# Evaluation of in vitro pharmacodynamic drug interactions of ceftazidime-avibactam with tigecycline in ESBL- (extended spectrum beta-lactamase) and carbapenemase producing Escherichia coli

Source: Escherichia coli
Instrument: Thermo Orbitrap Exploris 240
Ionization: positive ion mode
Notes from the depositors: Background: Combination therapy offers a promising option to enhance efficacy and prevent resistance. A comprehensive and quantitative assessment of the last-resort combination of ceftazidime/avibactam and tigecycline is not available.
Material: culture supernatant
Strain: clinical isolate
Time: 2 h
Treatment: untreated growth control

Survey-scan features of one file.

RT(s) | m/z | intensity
126 | 86.0948 | 2.8e6
126 | 660.4728 | 1.7e6
126 | 165.1021 | 1.7e6
126 | 622.4164 | 1.3e6
126 | 725.4565 | 8.0e5
126 | 76.3895 | 6.7e5
126 | 511.3316 | 5.4e5
126 | 303.1547 | 5.1e5
127 | 574.4170 | 4.1e6
127 | 366.2359 | 3.8e6
127 | 709.4825 | 3.4e6
127 | 382.2099 | 3.2e6
127 | 120.0806 | 1.8e6
127 | 130.0861 | 1.0e6
127 | 443.2496 | 7.5e5
127 | 679.4373 | 6.8e5
127 | 86.0642 | 6.8e5
127 | 681.4503 | 5.8e5
127 | 608.4011 | 5.4e5
127 | 675.4638 | 5.4e5
128 | 572.4011 | 6.6e6
128 | 594.3966 | 5.8e6
128 | 185.1647 | 4.0e6
128 | 326.2435 | 9.7e5
128 | 102.0548 | 8.8e5
128 | 606.3866 | 6.7e5
128 | 269.1857 | 5.9e5
129 | 707.4671 | 1.7e6
129 | 170.0810 | 1.5e6
129 | 212.1029 | 1.2e6
129 | 380.1945 | 1.1e6
129 | 228.4164 | 9.4e5
129 | 87.0996 | 8.1e5
129 | 585.4326 | 5.0e5
130 | 219.1338 | 8.1e5
131 | 277.1217 | 1.3e6
131 | 247.1109 | 8.8e5
131 | 346.1429 | 8.1e5
131 | 85.5600 | 5.6e5
132 | 392.1814 | 3.6e6
132 | 342.2519 | 2.0e6
132 | 342.2560 | 8.4e5
132 | 705.4518 | 8.2e5
132 | 231.1642 | 7.3e5
132 | 352.1322 | 6.0e5
132 | 70.0639 | 2.6e6
132 | 183.1491 | 1.6e6
132 | 102.1024 | 1.1e6
132 | 279.1337 | 1.1e6
133 | 211.1439 | 2.6e6
133 | 343.2357 | 2.5e6
133 | 337.1949 | 7.4e5
133 | 302.2071 | 6.3e5
133 | 365.2067 | 5.4e5
134 | 669.4534 | 3.4e6
134 | 657.4535 | 3.2e6
134 | 408.2489 | 2.3e6
134 | 364.2202 | 1.4e6
134 | 592.3809 | 1.3e6
134 | 306.1444 | 1.3e6
134 | 570.3852 | 1.3e6
134 | 251.1413 | 1.1e6
134 | 74.0599 | 9.5e5
134 | 369.2130 | 7.1e5
134 | 229.1466 | 6.9e5
134 | 123.0915 | 6.0e5
134 | 673.4483 | 5.6e5
134 | 647.3751 | 5.2e5
134 | 677.4217 | 5.1e5
135 | 289.1543 | 4.7e6
135 | 120.0807 | 4.0e6
135 | 231.1623 | 1.4e6
135 | 342.2273 | 1.3e6
135 | 280.1674 | 9.4e5
135 | 219.0796 | 7.3e5
135 | 780.5216 | 6.2e5
135 | 233.1494 | 5.4e5
136 | 482.2968 | 1.3e6
136 | 303.1698 | 5.7e5
136 | 497.2422 | 5.3e5
137 | 70.0650 | 3.6e6
137 | 670.4570 | 1.4e6
137 | 271.1650 | 1.3e6
137 | 251.1418 | 1.3e6
137 | 470.2969 | 1.1e6
137 | 215.1025 | 9.5e5
137 | 135.0915 | 7.4e5
138 | 132.1017 | 6.1e6
138 | 130.0497 | 1.9e6
138 | 410.1705 | 1.2e6
138 | 289.1391 | 9.1e5
138 | 374.2283 | 8.9e5
138 | 768.5214 | 8.2e5
138 | 106.0497 | 7.3e5
138 | 136.0616 | 6.9e5
139 | 514.3229 | 2.5e6
139 | 300.1551 | 1.8e6
139 | 231.1760 | 1.3e6
139 | 229.1607 | 7.7e5
139 | 231.1808 | 5.6e5
139 | 539.2853 | 5.0e5
141 | 377.1451 | 1.2e6
141 | 378.2384 | 8.4e5
141 | 231.1639 | 8.2e5
141 | 337.2230 | 8.0e5
141 | 233.1282 | 5.6e5
142 | 465.2468 | 5.8e5
143 | 139.0500 | 3.2e6
143 | 277.1178 | 3.0e6
143 | 331.1497 | 5.5e5
144 | 505.3015 | 5.8e6
144 | 99.0915 | 3.3e6
144 | 449.2731 | 9.5e5
144 | 515.3263 | 7.2e5
144 | 356.2653 | 6.8e5
144 | 74.0963 | 6.3e5
144 | 677.4338 | 9.1e5
144 | 303.1912 | 8.1e5
144 | 374.1706 | 6.6e5
145 | 754.5059 | 2.0e6
145 | 87.0996 | 9.9e5
145 | 553.2289 | 8.9e5
145 | 521.2965 | 8.4e5
146 | 550.2862 | 2.0e6
146 | 306.1081 | 2.0e6
146 | 288.0975 | 1.6e6
146 | 209.1283 | 7.9e5
146 | 604.3333 | 6.3e5
147 | 572.4009 | 3.1e6
147 | 360.1931 | 1.2e6
147 | 544.3335 | 1.1e6
147 | 245.2365 | 1.0e6
147 | 228.4161 | 7.2e5
147 | 203.1388 | 6.3e5
147 | 618.3484 | 6.1e5
147 | 245.2010 | 6.0e5
148 | 246.1827 | 3.5e6
148 | 489.3641 | 1.2e6
148 | 61.2969 | 1.1e6
148 | 561.4045 | 7.6e5
148 | 525.3753 | 7.4e5
149 | 199.1803 | 2.5e6
149 | 657.3959 | 1.6e6
149 | 358.2083 | 1.5e6
149 | 305.1492 | 1.2e6
149 | 323.1387 | 8.3e5
149 | 426.3072 | 7.1e5
149 | 590.3543 | 6.6e5
149 | 511.3598 | 6.3e5
149 | 397.2442 | 6.1e5
149 | 267.1677 | 5.1e5
150 | 376.2228 | 3.0e6
150 | 537.3754 | 8.9e5
150 | 576.3957 | 8.5e5
150 | 505.2287 | 7.2e5
150 | 229.1471 | 7.1e5
150 | 153.1021 | 5.6e5
150 | 129.1021 | 5.6e5
151 | 245.1774 | 4.3e6
151 | 245.1923 | 4.2e6
151 | 245.1964 | 1.4e6
151 | 118.1225 | 1.3e6
151 | 245.1726 | 8.7e5
151 | 562.3802 | 6.7e5
152 | 392.1925 | 1.4e6
152 | 566.3653 | 1.0e6
152 | 659.4326 | 8.2e5
152 | 328.2084 | 5.8e5
153 | 560.4010 | 2.1e6
153 | 89.0418 | 7.8e5
154 | 461.2729 | 1.8e6
154 | 558.3855 | 1.5e6
154 | 641.4221 | 8.7e5
154 | 580.3817 | 7.9e5
154 | 273.1319 | 6.1e5
155 | 477.2466 | 8.8e5
155 | 228.4171 | 7.9e5
155 | 435.2574 | 7.3e5
155 | 251.0951 | 5.1e5
156 | 268.1289 | 3.4e6
156 | 228.1706 | 1.3e6
156 | 574.4168 | 1.2e6
156 | 258.1444 | 9.5e5
156 | 877.5742 | 5.6e5
156 | 94.0650 | 5.4e5
157 | 441.2977 | 2.4e6
157 | 740.4904 | 2.2e6
157 | 366.1785 | 1.1e6
157 | 468.2447 | 1.1e6
157 | 83.0602 | 5.4e5
157 | 87.0996 | 8.1e5
157 | 658.4574 | 7.2e5
157 | 851.5585 | 5.3e5
158 | 251.1567 | 1.9e6
158 | 186.1024 | 5.2e5
159 | 252.1474 | 2.9e6
159 | 766.5058 | 2.6e6
159 | 287.1598 | 2.0e6
159 | 715.4220 | 1.1e6
159 | 498.3279 | 7.3e5
159 | 570.3487 | 6.7e5
159 | 253.1538 | 5.5e5
159 | 245.1356 | 5.0e5
160 | 578.3654 | 3.2e6
160 | 120.0654 | 2.7e6
160 | 677.4195 | 6.0e5
160 | 328.2062 | 5.2e5
160 | 251.1635 | 5.0e5
161 | 643.4379 | 3.1e6
161 | 245.1792 | 1.8e6
161 | 251.1429 | 1.7e6
161 | 183.1126 | 1.5e6
161 | 385.2804 | 1.1e6
161 | 259.1107 | 7.4e5
161 | 251.2035 | 5.2e5
162 | 293.1128 | 2.9e6
162 | 329.2199 | 2.1e6
162 | 115.0864 | 5.4e5
163 | 251.1411 | 1.6e6
163 | 231.1622 | 1.5e6
163 | 251.1613 | 6.6e5
164 | 229.1182 | 5.6e6
164 | 120.0806 | 1.6e6
164 | 229.1468 | 9.8e5
164 | 557.3730 | 7.5e5
164 | 627.3700 | 5.4e5
164 | 82.0563 | 5.2e5
165 | 457.2289 | 2.3e6
165 | 197.1283 | 1.7e6
165 | 328.2329 | 1.6e6
165 | 521.2237 | 1.0e6
165 | 281.1763 | 5.4e5
166 | 251.1585 | 1.7e6
166 | 328.2355 | 1.5e6
166 | 644.4414 | 1.1e6
166 | 169.1334 | 7.3e5
166 | 163.1228 | 5.1e5
167 | 326.1707 | 1.4e6
167 | 245.1494 | 1.2e6
167 | 166.0722 | 8.8e5
167 | 530.3179 | 5.2e5
168 | 328.2122 | 1.3e6
168 | 539.3181 | 9.8e5
168 | 361.1986 | 9.1e5
168 | 687.4097 | 5.9e5
168 | 180.1494 | 5.8e5
168 | 653.3858 | 5.4e5
169 | 254.1172 | 8.9e5
169 | 280.1672 | 7.0e5
169 | 594.3855 | 6.0e5
169 | 132.1017 | 5.2e6
169 | 61.0395 | 1.3e6
169 | 228.4176 | 6.1e5
170 | 360.1953 | 5.0e6
170 | 132.0653 | 1.8e6
170 | 120.0806 | 1.7e6
170 | 124.0391 | 1.2e6
170 | 578.3178 | 6.7e5
171 | 749.4066 | 1.1e6
171 | 229.1475 | 9.2e5
171 | 307.1111 | 5.7e5
171 | 280.1674 | 5.4e5
171 | 604.3332 | 5.3e5
171 | 798.4593 | 5.1e5
172 | 247.1188 | 1.3e6
172 | 288.0976 | 1.0e6
172 | 261.1231 | 5.7e5
173 | 306.1082 | 1.4e6
173 | 156.1130 | 1.0e6
174 | 272.1391 | 5.4e5
174 | 554.2814 | 5.1e5
175 | 558.3278 | 1.7e6
175 | 229.1604 | 1.0e6
175 | 164.0705 | 6.3e5
176 | 721.3870 | 1.2e6
176 | 741.4286 | 6.8e5
177 | 251.1420 | 1.4e6
178 | 701.4072 | 1.3e6
178 | 378.2133 | 1.0e6
178 | 721.4487 | 8.7e5
178 | 292.1289 | 5.4e5
178 | 219.1126 | 5.1e5
179 | 408.2491 | 5.9e6
179 | 240.1018 | 5.4e6
179 | 472.2481 | 2.0e6
179 | 245.1283 | 1.0e6
180 | 350.2072 | 4.9e6
180 | 644.3756 | 1.5e6
180 | 265.1471 | 9.4e5
181 | 261.0902 | 3.6e6
181 | 735.3915 | 9.6e5
181 | 699.3911 | 9.2e5
181 | 580.3701 | 9.0e5
181 | 362.2108 | 8.4e5
181 | 513.2677 | 8.4e5
181 | 719.4328 | 7.1e5
182 | 120.0807 | 3.3e6
182 | 445.3017 | 2.3e6
182 | 622.3802 | 1.8e6
182 | 85.0759 | 1.4e6
182 | 209.1283 | 8.5e5
182 | 235.1439 | 7.3e5
182 | 128.0704 | 6.9e5
182 | 416.2153 | 6.8e5
183 | 525.2702 | 2.6e6
183 | 521.1728 | 8.4e5
183 | 219.1491 | 7.1e5
183 | 658.3787 | 6.1e5
183 | 493.2269 | 5.2e5
183 | 358.1429 | 5.1e5
183 | 266.1513 | 5.0e5
183 | 285.1343 | 3.6e6
183 | 624.3966 | 6.9e5
184 | 174.1235 | 5.8e5
184 | 189.1021 | 5.3e5
186 | 526.2738 | 7.8e5
187 | 396.1950 | 1.5e6
188 | 229.1613 | 1.3e6
188 | 607.3805 | 8.5e5
188 | 227.1252 | 5.4e5
189 | 287.1711 | 3.8e6
189 | 415.2548 | 1.7e6
190 | 229.1621 | 1.3e6
190 | 342.2133 | 1.2e6
190 | 229.1473 | 1.2e6
190 | 556.3335 | 9.9e5
190 | 312.1916 | 6.7e5
191 | 429.2817 | 1.1e6
191 | 60.0443 | 1.0e6
191 | 106.0497 | 6.4e5
193 | 229.1476 | 1.1e6
194 | 314.2072 | 6.8e6
195 | 231.1621 | 1.5e6
195 | 273.1442 | 5.6e5
195 | 229.1643 | 5.3e5
196 | 229.1486 | 1.2e6
196 | 132.1017 | 5.2e6
196 | 619.3440 | 1.0e6
196 | 654.3486 | 5.5e5
196 | 590.3546 | 5.1e5
197 | 313.1544 | 8.5e5
197 | 84.0806 | 7.2e5
198 | 185.1283 | 1.2e6
198 | 487.3122 | 9.7e5
198 | 227.1753 | 8.3e5
198 | 366.1786 | 6.6e5
199 | 556.3698 | 3.0e6
199 | 120.0806 | 1.5e6
200 | 641.4222 | 8.2e5
201 | 305.1492 | 1.3e6
201 | 249.0902 | 9.7e5
202 | 459.2598 | 3.1e6
202 | 557.3734 | 8.1e5
202 | 584.3219 | 8.0e5
203 | 70.0650 | 3.7e6
203 | 213.1596 | 2.6e6
203 | 643.4381 | 2.5e6
203 | 417.2163 | 1.1e6
203 | 655.4383 | 6.4e5
204 | 346.2334 | 1.8e6
204 | 87.0996 | 5.6e5
205 | 665.4197 | 5.4e5
207 | 413.2755 | 2.9e6
207 | 118.0861 | 2.5e6
207 | 578.3544 | 1.5e6
207 | 445.3016 | 1.1e6
208 | 297.1264 | 5.8e6
208 | 644.4414 | 8.4e5
209 | 632.4413 | 2.1e6
209 | 172.1524 | 6.0e5
209 | 647.4330 | 5.4e5
210 | 534.4219 | 1.3e6
210 | 653.4202 | 1.0e6
210 | 87.0996 | 7.2e5
211 | 617.4221 | 5.4e5
212 | 437.3694 | 2.8e6
212 | 302.2072 | 2.2e6
212 | 259.1651 | 1.0e6
212 | 435.3537 | 6.7e5
212 | 548.3917 | 5.4e5
213 | 631.4379 | 6.5e6
213 | 557.4014 | 1.2e6
213 | 207.2065 | 7.8e5
213 | 619.4742 | 7.7e5
213 | 317.2199 | 7.5e5
213 | 105.1039 | 5.3e5
214 | 171.1490 | 4.2e6
214 | 545.3735 | 2.5e6
214 | 245.1281 | 9.6e5
214 | 364.1864 | 7.9e5
215 | 550.3341 | 3.1e6
215 | 238.1376 | 1.3e6
215 | 542.3907 | 1.0e6
215 | 281.0986 | 7.0e5
216 | 651.4065 | 2.1e6
216 | 231.2190 | 1.7e6
216 | 120.0806 | 1.5e6
216 | 532.3699 | 1.3e6
216 | 156.0765 | 6.0e5
216 | 579.3574 | 5.9e5
